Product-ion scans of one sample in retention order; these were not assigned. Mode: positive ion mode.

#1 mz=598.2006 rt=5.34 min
> 427.1091:9
> 383.0791:17
> 209.0477:11
> 195.0674:8
> 193.0517:9
> 177.0570:13
> 176.0489:15
> 167.0723:12
> 163.0774:99
> 150.0697:12
> 147.0461:22
> 137.0615:25
> 135.0455:11
> 133.0302:13
> 131.0509:100
> 130.0430:13
> 124.0536:8
> 103.0556:23

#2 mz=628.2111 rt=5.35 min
> 383.0806:19
> 371.0808:14
> 210.0914:25
> 209.0835:61
> 209.0485:14
> 193.0885:100
> 192.0802:14
> 182.0965:16
> 177.0570:34
> 176.0493:13
> 167.0725:55
> 161.0618:83
> 149.0616:26
> 147.0462:24
> 133.0666:34
> 121.0662:16
> 105.0713:28
> 91.0553:13

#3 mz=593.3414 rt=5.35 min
> 593.3403:91
> 469.2641:11
> 468.2552:15
> 345.1763:5
> 344.1769:100
> 343.1693:54
> 285.1631:39
> 283.1482:5
> 271.1473:11
> 270.1398:8
> 269.1317:5
> 225.1416:13
> 212.1333:9
> 211.1258:16
> 180.1043:7
> 164.0730:12
> 136.0776:12
> 55.0552:5

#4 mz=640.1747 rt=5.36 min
> 415.1078:100
> 397.0963:82
> 385.0953:32
> 365.0696:12
> 353.0702:19
> 219.0314:16
> 209.0467:79
> 191.0730:16
> 190.0647:12
> 179.0729:23
> 175.0416:12
> 167.0726:26
> 166.0886:18
> 163.0408:11
> 149.0251:11
> 147.0455:13
> 107.0505:21
> 91.0554:11

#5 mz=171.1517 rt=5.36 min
> 171.1515:98
> 125.0976:9
> 111.0819:11
> 109.1033:5
> 107.0867:4
> 100.1138:5
> 93.0712:7
> 89.0721:95
> 83.0865:31
> 72.0453:100
> 67.0554:3
> 55.0553:24

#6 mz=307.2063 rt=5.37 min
> 307.2054:22
> 289.1929:3
> 247.1836:23
> 182.1200:100
> 164.1091:15
> 136.1138:3
> 126.0930:8
> 122.0980:83
> 119.0874:2
> 109.0902:2
> 108.0823:4
> 105.0712:2
> 83.0865:14
> 55.0552:10
> 55.0188:3

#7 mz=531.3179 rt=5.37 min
> 514.2887:31
> 496.2773:33
> 478.2680:96
> 460.2571:50
> 353.2504:11
> 335.2409:46
> 317.2308:21
> 253.1618:14
> 235.1521:15
> 227.1465:20
> 209.1350:14
> 208.0665:17
> 199.1509:15
> 185.1349:11
> 183.1193:11
> 169.1035:11
> 157.1032:15
> 126.0236:100

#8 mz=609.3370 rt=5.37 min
> 591.3243:3
> 484.2520:8
> 466.2379:4
> 385.0953:4
> 367.0870:3
> 317.1536:3
> 304.1759:2
> 303.1741:39
> 287.1427:4
> 180.1042:100
> 164.0727:5
> 138.0930:6
> 136.1139:3
> 124.0775:20
> 121.0903:3
> 120.0822:5

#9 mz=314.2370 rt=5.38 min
> 314.2367:41
> 255.1621:11
> 157.0518:2
> 153.1295:5
> 144.1041:2
> 85.0295:100
> 73.0294:3
> 69.0708:4
> 60.0818:6

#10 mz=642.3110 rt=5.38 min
> 642.3150:13
> 517.2249:30
> 499.2165:3
> 303.1739:3
> 224.0939:4
> 206.0839:67
> 191.0732:3
> 181.0521:5
> 180.1048:9
> 178.0878:3
> 167.0719:4
> 166.0878:4
> 162.0935:100
> 148.0778:4
> 134.0980:5
> 132.0827:6
> 124.0774:6
> 120.0826:8

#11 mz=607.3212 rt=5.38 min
> 482.2357:10
> 445.9419:3
> 382.0746:4
> 359.1633:6
> 303.1737:35
> 180.1042:100
> 166.0890:3
> 164.0729:7
> 152.0745:3
> 138.0928:7
> 136.0771:3
> 124.0771:19
> 120.0826:4
> 96.0819:3

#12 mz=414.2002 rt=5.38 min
> 414.1974:4
> 289.1827:11
> 276.1294:5
> 271.1731:9
> 264.1301:4
> 203.1085:3
> 191.1091:16
> 177.0937:4
> 151.0774:100
> 135.0822:3
> 126.0237:29
> 123.1184:3
> 123.0821:11
> 108.0129:3
> 95.0866:8
> 81.0709:5
> 69.0708:6
> 67.0552:3

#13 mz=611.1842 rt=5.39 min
> 383.0789:6
> 305.1865:6
> 304.1776:6
> 303.1743:24
> 210.0913:5
> 209.0835:7
> 209.0475:7
> 193.0884:13
> 192.0807:5
> 181.1077:9
> 180.1042:100
> 177.0566:6
> 167.0721:8
> 161.0618:13
> 147.0460:5
> 138.0931:6
> 130.0431:5
> 124.0774:11

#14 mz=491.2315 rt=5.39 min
> 491.2316:22
> 402.1815:33
> 189.1668:4
> 154.0012:4
> 133.1028:6
> 120.0130:7
> 119.0874:7
> 105.0713:12
> 95.0869:5
> 93.0711:7
> 91.0554:9
> 88.0405:100
> 81.0709:7
> 79.0552:5
> 74.0070:4
> 70.0297:5
> 69.0708:4
> 67.0552:5

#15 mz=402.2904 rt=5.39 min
> 402.2896:67
> 259.1934:9
> 195.1771:2
> 177.1659:3
> 144.1034:4
> 121.1025:5
> 107.0867:3
> 95.0867:6
> 93.0711:4
> 85.0295:100
> 83.0863:4
> 81.0708:6
> 79.0550:3
> 69.0707:3
> 67.0552:2
> 60.0817:11
> 57.0344:3
> 55.0552:3

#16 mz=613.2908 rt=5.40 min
> 516.3057:18
> 498.2945:42
> 480.2834:52
> 462.2727:100
> 337.2562:30
> 319.2458:18
> 227.1461:17
> 213.1662:11
> 209.1350:22
> 208.0665:13
> 199.1507:14
> 185.1349:11
> 159.1188:13
> 157.1032:12
> 133.1029:10
> 126.0236:69
> 119.0871:10
> 105.0713:12

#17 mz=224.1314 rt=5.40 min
> 224.1308:100
> 177.9579:2
> 165.0567:39
> 155.9763:5
> 141.9607:2
> 121.0664:25
> 119.0506:8
> 113.9650:4
> 105.0459:3
> 103.0559:2
> 95.0502:4
> 93.0711:71
> 91.0553:19
> 79.0552:22
> 77.0396:3
> 60.0817:9
> 58.0661:13
> 53.0395:2

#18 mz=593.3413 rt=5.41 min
> 593.3398:87
> 469.2618:9
> 468.2533:14
> 345.1801:6
> 344.1765:100
> 343.1692:53
> 285.1630:37
> 283.1476:6
> 271.1469:9
> 270.1392:7
> 269.1322:5
> 225.1412:12
> 212.1330:10
> 211.1255:15
> 180.1038:7
> 164.0727:13
> 136.0775:13
> 121.0902:5

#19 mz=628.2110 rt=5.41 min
> 427.1089:21
> 383.0798:22
> 371.0787:28
> 210.0922:26
> 209.0832:46
> 209.0459:18
> 193.0883:100
> 191.0719:18
> 177.0570:41
> 176.0487:24
> 167.0725:58
> 161.0618:54
> 149.0615:21
> 147.0460:44
> 133.0665:21
> 131.0508:19
> 130.0431:27
> 105.0712:22

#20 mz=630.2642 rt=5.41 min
> 265.1095:13
> 235.0988:27
> 217.0888:19
> 209.0835:17
> 205.0885:82
> 193.0885:50
> 192.0805:26
> 191.0726:21
> 190.0650:32
> 173.0618:44
> 167.0723:100
> 161.0615:56
> 145.0666:24
> 133.0665:17
> 131.0508:13
> 115.0559:12
> 105.0713:18
> 81.0345:54

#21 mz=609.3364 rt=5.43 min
> 591.3251:3
> 484.2505:12
> 466.2397:3
> 317.1531:3
> 303.1742:46
> 287.1426:4
> 182.0836:3
> 180.1042:100
> 164.0728:11
> 138.0933:7
> 136.1137:3
> 136.0778:2
> 124.0773:24
> 121.0901:3
> 120.0823:6

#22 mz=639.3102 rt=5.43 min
> 622.1343:100
> 430.2025:54
> 415.1051:18
> 412.1913:19
> 397.0946:23
> 386.0993:15
> 305.1174:34
> 273.1624:18
> 221.0474:28
> 219.0314:27
> 209.0477:17
> 193.0517:25
> 179.0356:17
> 167.0721:29
> 166.0883:68
> 148.0776:38
> 124.0769:17
> 112.0409:28

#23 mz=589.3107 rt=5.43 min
> 589.3101:97
> 518.2990:9
> 494.5485:7
> 465.2314:46
> 464.2237:97
> 420.2335:6
> 406.2177:15
> 405.2091:10
> 392.2009:8
> 348.2100:29
> 346.1949:100
> 343.1686:15
> 333.1882:39
> 318.1641:9
> 299.1427:27
> 281.2580:6
> 180.1039:10
> 137.0616:27

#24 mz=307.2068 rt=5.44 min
> 307.2055:18
> 289.1913:4
> 247.1836:15
> 244.2096:2
> 182.1198:100
> 164.1092:12
> 137.0614:7
> 136.1135:3
> 126.0927:8
> 122.0980:73
> 119.0871:2
> 105.0710:4
> 83.0866:11
> 81.0707:2
> 55.0551:9

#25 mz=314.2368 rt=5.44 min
> 314.2362:46
> 255.1618:11
> 157.0516:3
> 153.1296:5
> 85.0295:100
> 69.0707:4
> 60.0818:7
> 57.0344:3

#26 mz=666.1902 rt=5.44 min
> 621.1323:100
> 415.1050:8
> 397.0949:17
> 396.0883:7
> 385.0950:14
> 353.0725:8
> 223.0634:10
> 221.0471:28
> 219.0314:21
> 209.0471:13
> 207.0316:10
> 193.0520:24
> 192.0441:7
> 190.0646:8
> 179.0366:9
> 167.0725:17
> 137.0607:9
> 107.0503:13

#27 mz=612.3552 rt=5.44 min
> 498.2951:5
> 480.2847:7
> 462.2725:11
> 337.2552:5
> 306.1939:3
> 305.1897:4
> 304.1775:7
> 303.1740:12
> 227.1464:2
> 181.1077:23
> 180.1042:100
> 164.0728:3
> 138.0933:6
> 126.0235:8
> 124.0772:7
> 120.0828:4
> 83.0865:3
> 55.0551:2

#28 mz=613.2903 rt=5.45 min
> 516.3058:17
> 498.2947:43
> 480.2838:54
> 462.2731:100
> 337.2565:35
> 319.2458:23
> 227.1817:12
> 227.1462:18
> 213.1662:12
> 209.1350:23
> 208.0661:13
> 199.1507:13
> 185.1348:12
> 181.1074:12
> 180.1041:33
> 159.1189:13
> 157.1033:12
> 126.0236:73

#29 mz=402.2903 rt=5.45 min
> 402.2897:100
> 181.1609:8
> 163.1504:9
> 155.1449:10
> 137.1344:9
> 121.1028:11
> 107.0869:8
> 95.0868:30
> 93.0711:9
> 85.0295:21
> 81.0709:31
> 79.0552:8
> 71.0865:7
> 69.0708:6
> 67.0552:11
> 60.0818:15
> 57.0709:5
> 55.0552:5

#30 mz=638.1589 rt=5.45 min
> 621.1311:100
> 414.0987:12
> 413.0913:14
> 397.0964:25
> 385.0962:23
> 223.0627:18
> 221.0470:28
> 219.0315:31
> 209.0468:13
> 207.0674:10
> 207.0312:12
> 193.0522:25
> 180.0804:14
> 179.0364:12
> 167.0724:30
> 163.0412:13
> 147.0459:11
> 107.0505:15

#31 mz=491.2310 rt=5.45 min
> 491.2318:23
> 402.1824:29
> 281.1599:5
> 133.1031:5
> 122.0284:4
> 121.1025:4
> 120.0128:8
> 119.0870:9
> 117.0716:5
> 107.0871:7
> 105.0712:12
> 95.0867:5
> 93.0712:8
> 91.0554:9
> 88.0404:100
> 81.0710:11
> 79.0553:8
> 70.0297:7

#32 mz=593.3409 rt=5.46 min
> 593.3400:87
> 469.2622:9
> 468.2544:16
> 345.1779:5
> 344.1768:100
> 343.1693:57
> 285.1632:44
> 283.1472:7
> 271.1468:12
> 270.1393:9
> 269.1308:6
> 225.1416:12
> 212.1333:11
> 211.1257:19
> 180.1042:11
> 164.0726:14
> 136.0774:15
> 83.0865:5

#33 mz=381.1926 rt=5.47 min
> 381.1919:11
> 336.1334:40
> 304.1610:6
> 252.0378:5
> 211.1179:13
> 183.1224:5
> 169.1066:100
> 168.0344:11
> 126.0235:65
> 108.0128:6
> 99.0275:8
> 95.0867:12
> 93.0709:6
> 85.1022:10
> 85.0116:12
> 81.0709:9
> 67.0552:7
> 57.0710:8

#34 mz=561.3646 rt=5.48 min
> 561.3630:18
> 498.2945:7
> 480.2835:30
> 462.2724:100
> 337.2572:33
> 319.2461:14
> 227.1456:10
> 213.1655:9
> 209.1347:10
> 208.0653:10
> 171.1191:7
> 133.1037:9
> 126.0238:35
> 119.0867:9
> 107.0868:12
> 105.0712:11
> 95.0867:8
> 81.0709:9

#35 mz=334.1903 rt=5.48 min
> 334.1892:15
> 131.0719:25
> 123.0820:18
> 115.0769:18
> 113.0610:35
> 111.0820:19
> 109.0663:27
> 101.0609:37
> 99.0455:21
> 97.0662:100
> 95.0868:33
> 91.0555:21
> 81.0709:24
> 79.0552:21
> 69.0709:30
> 59.0502:15
> 57.0345:16
> 55.0552:14

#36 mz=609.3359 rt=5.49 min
> 592.1223:6
> 591.3248:3
> 484.2504:13
> 466.2383:5
> 385.0956:5
> 367.0857:5
> 303.1742:42
> 287.1428:5
> 209.0474:6
> 182.0834:4
> 180.1042:100
> 164.0727:10
> 138.0936:6
> 137.0613:4
> 136.1137:4
> 136.0776:4
> 124.0772:15
> 120.0824:5

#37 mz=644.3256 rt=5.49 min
> 644.3248:41
> 626.3140:6
> 519.2395:12
> 276.1268:7
> 206.0839:27
> 182.1205:5
> 180.1042:100
> 166.0883:24
> 163.0969:6
> 162.0934:52
> 148.0776:58
> 138.0931:17
> 126.0930:7
> 124.0775:8
> 122.0980:9
> 120.0826:7
> 110.0980:7
> 83.0866:6

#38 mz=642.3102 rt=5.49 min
> 642.3127:12
> 517.2238:23
> 499.2160:6
> 431.2042:3
> 206.0838:59
> 193.0889:6
> 180.1042:10
> 166.0881:7
> 162.0934:100
> 161.0619:7
> 150.0936:6
> 148.0776:5
> 133.0670:5
> 132.0826:5
> 124.0774:8
> 120.0824:9
> 112.0408:9
> 108.0820:4

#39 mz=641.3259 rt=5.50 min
> 641.3250:45
> 498.2278:20
> 432.2188:54
> 430.2018:52
> 398.2115:17
> 305.1170:37
> 303.1753:18
> 216.1042:18
> 206.0838:22
> 180.1044:51
> 166.0884:84
> 162.0934:42
> 150.0934:40
> 148.0773:38
> 124.0775:30
> 112.0407:100
> 108.0821:44
> 84.0456:24

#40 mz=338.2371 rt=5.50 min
> 338.2364:71
> 279.1645:4
> 144.1039:4
> 135.1183:18
> 133.1025:6
> 107.0869:6
> 104.8504:3
> 93.0710:22
> 91.0555:5
> 85.0295:100
> 81.0710:4
> 79.0553:12
> 67.0550:4
> 60.0817:14
> 57.0343:4

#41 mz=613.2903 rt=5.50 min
> 516.3056:15
> 498.2943:38
> 480.2838:57
> 462.2728:100
> 337.2561:32
> 319.2461:23
> 227.1460:18
> 213.1662:11
> 209.1350:22
> 208.0667:14
> 199.1509:13
> 180.1042:18
> 159.1189:12
> 157.1030:13
> 126.0236:67
> 119.0872:11
> 107.0870:11
> 105.0711:11

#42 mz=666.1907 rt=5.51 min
> 621.1314:100
> 415.1064:19
> 414.0997:61
> 413.0905:30
> 397.0959:36
> 396.0881:17
> 385.0958:23
> 357.0997:13
> 221.0474:25
> 219.0317:39
> 209.0468:14
> 207.0679:18
> 193.0521:28
> 190.0650:15
> 180.0804:26
> 167.0720:33
> 165.0569:15
> 107.0507:18

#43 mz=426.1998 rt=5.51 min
> 426.2000:30
> 301.1836:28
> 283.1725:12
> 208.0665:8
> 203.1093:24
> 189.0932:8
> 177.0930:8
> 165.0931:100
> 149.0981:10
> 137.0978:12
> 126.0236:12
> 109.1027:8
> 107.0869:5
> 93.0711:6
> 85.0295:12
> 81.0709:6
> 67.0552:5
> 55.0552:6

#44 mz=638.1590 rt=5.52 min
> 621.1312:100
> 414.0996:81
> 413.0913:55
> 397.0963:56
> 396.0882:25
> 385.0961:46
> 221.0470:49
> 219.0315:60
> 209.0469:22
> 207.0677:30
> 207.0317:21
> 193.0521:41
> 180.0804:41
> 167.0724:66
> 165.0568:29
> 163.0410:25
> 147.0460:24
> 107.0505:32

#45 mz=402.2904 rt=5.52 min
> 402.2897:100
> 181.1610:8
> 163.1502:9
> 155.1451:11
> 137.1342:10
> 121.1027:11
> 107.0870:8
> 95.0868:30
> 93.0711:10
> 85.0295:16
> 81.0709:33
> 79.0552:8
> 71.0864:8
> 69.0708:6
> 67.0552:12
> 60.0817:17
> 57.0708:7
> 55.0552:6

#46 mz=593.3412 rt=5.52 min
> 593.3405:77
> 469.2640:9
> 468.2546:15
> 345.1786:6
> 344.1767:100
> 343.1694:57
> 285.1635:36
> 283.1455:5
> 271.1473:10
> 270.1402:7
> 269.1311:5
> 225.1411:12
> 212.1336:11
> 211.1257:18
> 180.1044:9
> 164.0727:14
> 136.0775:13
> 83.0866:5

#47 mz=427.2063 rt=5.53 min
> 427.2068:64
> 373.2776:6
> 302.1898:13
> 301.1825:7
> 204.1129:5
> 203.1088:8
> 189.0933:5
> 177.0931:6
> 176.0846:5
> 166.0964:13
> 165.0932:100
> 164.0855:13
> 149.0982:6
> 137.0982:11
> 126.0237:17
> 109.1027:7
> 85.0295:6
> 81.0709:5

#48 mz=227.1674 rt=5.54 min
> 227.1663:7
> 209.1563:100
> 153.0929:10
> 135.0822:2
> 125.0977:4
> 123.0820:2
> 107.0869:2
> 83.0866:2
> 69.0707:2
> 68.9979:2
> 57.0708:17

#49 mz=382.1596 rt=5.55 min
> 382.1584:54
> 337.1364:6
> 336.1330:5
> 250.1152:67
> 211.1187:4
> 194.0519:25
> 182.0519:100
> 170.1095:9
> 169.1064:26
> 168.0350:5
> 165.0249:5
> 142.0793:4
> 134.0480:8
> 126.0235:18
> 106.0665:14
> 85.0293:7
> 81.0708:4
> 69.0708:6

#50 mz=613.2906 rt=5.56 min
> 516.3060:18
> 498.2942:40
> 480.2837:58
> 462.2729:100
> 337.2562:34
> 319.2458:21
> 227.1457:15
> 213.1662:14
> 209.1352:24
> 208.0667:13
> 199.1509:13
> 180.1039:21
> 159.1189:11
> 157.1036:13
> 145.1032:11
> 126.0236:72
> 119.0873:11
> 107.0869:11

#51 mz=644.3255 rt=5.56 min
> 644.3251:21
> 519.2404:22
> 501.2282:4
> 224.0948:5
> 206.0838:51
> 181.1076:3
> 180.1042:39
> 178.0884:3
> 166.0885:7
> 162.0934:100
> 148.0776:19
> 138.0931:5
> 134.0978:4
> 132.0826:5
> 126.0934:4
> 124.0773:3
> 120.0822:8
> 83.0866:5

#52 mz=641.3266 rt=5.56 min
> 641.3247:14
> 516.2411:14
> 498.2278:20
> 432.2184:30
> 398.2130:22
> 308.1169:29
> 303.1741:45
> 216.1046:19
> 206.0843:25
> 180.1043:100
> 166.0886:23
> 162.0934:39
> 150.0934:36
> 148.0778:14
> 124.0776:36
> 112.0407:52
> 108.0824:30
> 84.0454:15

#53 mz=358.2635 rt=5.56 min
> 358.2632:100
> 309.2917:2
> 299.1896:6
> 155.1455:19
> 144.1036:4
> 137.1344:23
> 124.8894:2
> 95.0868:81
> 93.0711:3
> 85.0658:2
> 85.0295:18
> 83.0866:4
> 81.0710:78
> 69.0709:10
> 67.9178:2
> 67.0552:18
> 60.0818:12
> 55.0551:3

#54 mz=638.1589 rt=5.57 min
> 621.1317:98
> 414.0994:100
> 413.0912:66
> 397.0965:51
> 396.0886:24
> 385.0963:57
> 221.0473:49
> 219.0318:49
> 209.0467:29
> 208.0756:18
> 207.0679:31
> 193.0523:44
> 180.0805:41
> 167.0726:74
> 165.0567:21
> 163.0411:31
> 147.0461:25
> 107.0506:30

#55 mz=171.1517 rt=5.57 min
> 171.1514:100
> 148.9787:5
> 123.8286:3
> 111.0821:6
> 100.1137:5
> 89.0721:85
> 84.9821:3
> 83.0866:28
> 72.0453:90
> 69.0707:4
> 55.0552:26

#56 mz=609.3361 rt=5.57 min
> 592.1212:7
> 591.3247:6
> 385.0932:10
> 384.0844:6
> 368.0915:6
> 367.0857:8
> 293.1897:36
> 291.1742:33
> 219.0313:9
> 209.0472:7
> 180.1041:32
> 168.1041:46
> 166.0884:100
> 150.0934:29
> 148.0776:44
> 137.0616:8
> 108.0822:30
> 106.0666:10

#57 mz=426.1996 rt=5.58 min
> 426.2018:27
> 373.2784:25
> 355.2670:10
> 301.1828:31
> 283.1730:16
> 203.1091:23
> 177.0928:13
> 165.0932:100
> 149.0984:12
> 137.0617:27
> 126.0237:15
> 119.0872:11
> 109.1026:13
> 93.0712:12
> 85.0294:20
> 81.0710:14
> 67.0552:12
> 55.0552:11

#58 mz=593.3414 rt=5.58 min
> 593.3406:84
> 469.2637:9
> 468.2549:15
> 344.1770:100
> 343.1694:48
> 285.1634:37
> 283.1479:6
> 271.1476:9
> 270.1397:8
> 269.1320:5
> 225.1416:13
> 212.1334:10
> 211.1257:16
> 180.1043:7
> 164.0726:13
> 136.0776:12
> 121.0904:4
> 83.0866:4

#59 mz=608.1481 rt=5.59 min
> 591.1207:17
> 384.0884:24
> 383.0803:12
> 367.0859:26
> 355.0856:24
> 303.1733:9
> 292.1767:10
> 291.1740:35
> 219.0317:20
> 209.0474:16
> 180.1043:31
> 177.0570:12
> 167.0916:14
> 166.0884:100
> 148.0778:44
> 137.0615:27
> 124.0771:10
> 106.0666:10

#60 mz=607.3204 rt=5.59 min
> 591.1202:5
> 384.0887:8
> 383.0797:5
> 367.0883:7
> 355.0861:7
> 305.1541:5
> 303.1740:14
> 291.1739:41
> 273.1631:6
> 219.0315:5
> 180.1042:30
> 177.0567:4
> 166.0884:100
> 148.0776:41
> 137.0617:8
> 136.1135:3
> 124.0772:6
> 106.0663:9

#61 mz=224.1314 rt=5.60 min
> 224.1311:100
> 200.9759:3
> 165.0570:41
> 159.9715:3
> 155.9771:4
> 141.9606:2
> 121.0665:25
> 119.0510:11
> 113.9653:6
> 105.0461:3
> 103.0557:2
> 95.0504:6
> 93.0712:69
> 91.0555:20
> 79.0553:23
> 77.0394:2
> 60.0818:9
> 58.0662:15

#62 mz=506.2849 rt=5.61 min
> 373.2786:80
> 355.2678:100
> 227.1822:6
> 213.1663:13
> 199.1509:7
> 171.1192:7
> 159.1191:13
> 147.1190:8
> 145.1034:14
> 133.1032:10
> 131.0876:8
> 121.1029:7
> 119.0874:14
> 107.0870:12
> 105.0712:17
> 95.0870:12
> 93.0713:10
> 81.0710:16

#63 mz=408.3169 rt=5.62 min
> 373.2783:48
> 355.2677:100
> 213.1665:11
> 159.1192:11
> 157.1028:8
> 145.1033:10
> 143.0877:8
> 133.1030:13
> 121.1030:8
> 119.0873:14
> 107.0872:11
> 105.0713:13
> 97.0659:9
> 95.0869:16
> 93.0713:14
> 81.0711:13
> 67.0552:11
> 55.0553:7

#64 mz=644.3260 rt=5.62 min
> 644.3242:24
> 626.3192:7
> 519.2410:24
> 501.2298:7
> 419.2235:8
> 216.1047:9
> 206.0839:47
> 181.1080:17
> 180.1044:83
> 166.0885:8
> 162.0936:100
> 148.0776:23
> 138.0932:7
> 134.0982:6
> 126.0931:7
> 124.0779:9
> 120.0823:11
> 83.0866:8

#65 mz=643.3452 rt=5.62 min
> 417.2082:3
> 400.2288:5
> 308.1180:7
> 306.1011:4
> 305.1896:5
> 303.1757:11
> 262.1109:4
> 216.1049:6
> 207.0881:3
> 206.0837:12
> 180.1044:100
> 167.0726:3
> 166.0887:4
> 162.0936:30
> 138.0935:7
> 124.0775:7
> 120.0824:5
> 83.0866:4

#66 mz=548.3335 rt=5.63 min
> 468.3744:76
> 415.3263:100
> 397.3146:91
> 379.3046:31
> 159.1192:16
> 145.1034:13
> 143.0872:12
> 131.0876:12
> 127.1134:11
> 121.1032:10
> 119.0873:14
> 109.1028:18
> 107.0871:13
> 95.0868:16
> 93.0713:11
> 81.0712:15
> 69.0709:10
> 67.0553:11

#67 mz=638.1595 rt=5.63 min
> 621.1307:51
> 414.0994:100
> 413.0922:56
> 397.0973:39
> 396.0879:23
> 385.0969:38
> 325.0750:19
> 221.0471:22
> 219.0321:38
> 209.0471:20
> 207.0681:30
> 207.0319:20
> 193.0521:27
> 180.0801:34
> 167.0726:47
> 165.0569:21
> 163.0411:23
> 107.0507:26

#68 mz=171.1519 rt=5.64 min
> 171.1513:93
> 144.0377:3
> 130.9681:4
> 107.0868:4
> 100.1132:4
> 93.0708:4
> 89.0721:84
> 83.0865:27
> 72.0454:100
> 55.0552:22
> 51.9107:3

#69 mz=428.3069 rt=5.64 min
> 428.3059:100
> 249.1880:8
> 165.0932:46
> 144.1040:5
> 137.0979:11
> 133.1031:7
> 121.1029:11
> 109.1025:5
> 107.0871:5
> 95.0871:8
> 93.0711:9
> 91.0557:6
> 85.0295:94
> 81.0710:10
> 79.0554:6
> 69.0708:5
> 67.0552:8
> 60.0818:19

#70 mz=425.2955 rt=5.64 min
> 371.2627:80
> 353.2519:100
> 335.2418:9
> 299.2054:10
> 211.1516:6
> 197.1352:7
> 185.1354:8
> 183.1194:7
> 159.1195:8
> 157.1031:7
> 145.1033:11
> 143.0879:10
> 119.0870:6
> 107.0872:8
> 105.0711:8
> 95.0867:14
> 81.0709:16
> 55.0552:8

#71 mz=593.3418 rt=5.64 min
> 593.3403:93
> 469.2622:10
> 468.2547:16
> 345.1771:8
> 344.1766:100
> 343.1695:56
> 285.1634:36
> 283.1479:6
> 271.1475:11
> 270.1392:6
> 269.1317:6
> 225.1414:12
> 212.1334:11
> 211.1256:14
> 180.1044:9
> 164.0727:13
> 136.0776:14
> 121.0904:4

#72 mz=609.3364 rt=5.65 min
> 609.3351:7
> 591.3267:6
> 484.2462:6
> 466.2412:8
> 359.1635:5
> 293.1893:39
> 292.1775:5
> 291.1745:39
> 273.1631:7
> 180.1044:14
> 168.1042:49
> 166.0884:100
> 150.0935:33
> 148.0776:59
> 126.0929:5
> 108.0822:33
> 106.0665:11
> 83.0866:6

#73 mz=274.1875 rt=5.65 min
> 274.1875:8
> 257.1601:43
> 197.1560:12
> 179.1454:58
> 161.1349:46
> 137.1344:100
> 135.1184:20
> 133.1028:16
> 119.0871:23
> 105.0713:17
> 95.0868:89
> 93.0711:12
> 81.0709:97
> 79.0552:9
> 71.0501:10
> 69.0708:15
> 67.0552:41
> 55.0553:15

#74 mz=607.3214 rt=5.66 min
> 359.1649:7
> 305.1531:16
> 303.1740:37
> 301.1584:6
> 291.1739:38
> 287.1432:13
> 273.1634:9
> 257.1320:5
> 245.1322:6
> 180.1043:87
> 166.0885:100
> 148.0777:49
> 138.0931:7
> 137.0615:4
> 136.1139:6
> 124.0775:21
> 120.0825:5
> 106.0665:12

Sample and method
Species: Mus musculus
Acquired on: Q Exactive
Data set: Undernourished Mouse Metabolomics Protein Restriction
